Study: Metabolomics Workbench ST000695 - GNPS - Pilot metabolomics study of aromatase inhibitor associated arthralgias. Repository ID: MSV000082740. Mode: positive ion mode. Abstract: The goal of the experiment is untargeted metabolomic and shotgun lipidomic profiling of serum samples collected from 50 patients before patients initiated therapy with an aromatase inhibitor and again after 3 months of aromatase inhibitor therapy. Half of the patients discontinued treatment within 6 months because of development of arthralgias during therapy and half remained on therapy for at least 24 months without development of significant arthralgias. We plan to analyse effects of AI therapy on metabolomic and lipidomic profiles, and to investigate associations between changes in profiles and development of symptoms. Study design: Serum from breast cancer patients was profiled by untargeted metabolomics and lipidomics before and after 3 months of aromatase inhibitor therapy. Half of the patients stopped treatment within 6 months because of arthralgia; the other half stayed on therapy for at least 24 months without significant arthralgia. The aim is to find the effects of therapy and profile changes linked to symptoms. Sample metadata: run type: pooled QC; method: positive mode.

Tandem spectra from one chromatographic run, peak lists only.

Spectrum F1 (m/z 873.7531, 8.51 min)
1) 815.6982=999
2) 184.0734=154
3) 873.7464=143

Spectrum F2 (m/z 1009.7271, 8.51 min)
1) 815.6981=999
2) 1009.7244=222
3) 184.0726=112

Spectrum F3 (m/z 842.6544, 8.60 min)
1) 195.0360=999
2) 184.0732=372
3) 784.5858=168
4) 630.6097=61
5) 185.0765=44

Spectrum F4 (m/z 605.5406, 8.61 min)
1) 605.5462=999
2) 264.2692=202
3) 265.2701=173
4) 217.0204=148
5) 223.0566=77
6) 236.2465=63
7) 237.2336=48
8) 279.1152=34
9) 588.4075=33
10) 236.2221=32
11) 217.1054=30
12) 341.3054=25
13) 411.0712=21
14) 283.2828=12
15) 282.2789=12

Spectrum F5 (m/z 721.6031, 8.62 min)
1) 721.5996=999
2) 604.6052=428
3) 59.0627=218
4) 580.5438=175
5) 622.6081=84
6) 630.6293=65
7) 369.3462=65
8) 370.3576=54
9) 661.5136=46
10) 184.0746=45
11) 236.2409=44
12) 264.2679=33
13) 586.5859=27
14) 580.5175=27
15) 719.1871=24
16) 704.5002=18

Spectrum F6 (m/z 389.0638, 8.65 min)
1) 195.0366=999
2) 116.9679=259
3) 371.0554=184
4) 389.0695=59

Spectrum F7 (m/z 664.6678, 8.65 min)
1) 664.6675=999
2) 646.6405=302
3) 59.0627=115
4) 628.6268=44
5) 278.2843=39
6) 647.4468=34
7) 606.6096=33
8) 279.2843=31
9) 647.5510=31
10) 629.5511=25
11) 369.3558=24
12) 280.2874=22
13) 280.3091=17
14) 629.5383=17
15) 496.2596=15
16) 629.4140=12
17) 608.3871=12

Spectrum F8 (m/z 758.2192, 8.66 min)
1) 758.2204=999
2) 503.1023=120
3) 281.0493=116
4) 429.0883=88
5) 341.0167=73
6) 184.0724=49
7) 355.0682=45
8) 415.0409=40
9) 299.0635=26
10) 221.0829=24
11) 147.0642=14
12) 326.9633=13
13) 369.1253=11
14) 400.9801=11
15) 359.0201=10
16) 267.0018=8
17) 295.1002=6
18) 149.0447=5
19) 207.0307=5
20) 225.0443=5

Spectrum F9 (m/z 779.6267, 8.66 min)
1) 779.6285=999
2) 744.6286=205
3) 221.0517=82
4) 762.6340=74
5) 655.6076=68
6) 744.6038=57
7) 474.3421=33
8) 492.3486=25
9) 490.3213=25
10) 222.0437=23
11) 237.0379=23
12) 59.0614=19
13) 59.0683=12

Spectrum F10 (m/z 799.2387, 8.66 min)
1) 799.2456=999
2) 411.0453=230
3) 217.0216=128
4) 605.0774=121
5) 59.0621=90
6) 184.0713=71
7) 587.0546=48
8) 782.5753=26
9) 778.6304=17
10) 739.5627=17

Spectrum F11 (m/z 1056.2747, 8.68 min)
1) 1056.2765=999
2) 371.1012=173
3) 355.0718=135
4) 445.1215=102
5) 429.0893=95
6) 341.0189=38
7) 281.0504=30
8) 519.1395=27
9) 503.1092=22
10) 267.0016=12
11) 299.0614=10
12) 297.0851=9
13) 359.0297=8

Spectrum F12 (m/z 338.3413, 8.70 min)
1) 338.3394=999
2) 321.3123=214
3) 280.1055=130
4) 195.0346=118
5) 83.0872=63
6) 101.0583=52
7) 303.1866=45
8) 116.9707=37
9) 195.1151=36
10) 57.0708=33
11) 303.3083=30
12) 202.0448=25
13) 184.1692=23
14) 163.1479=22
15) 137.1308=20
16) 101.0680=17
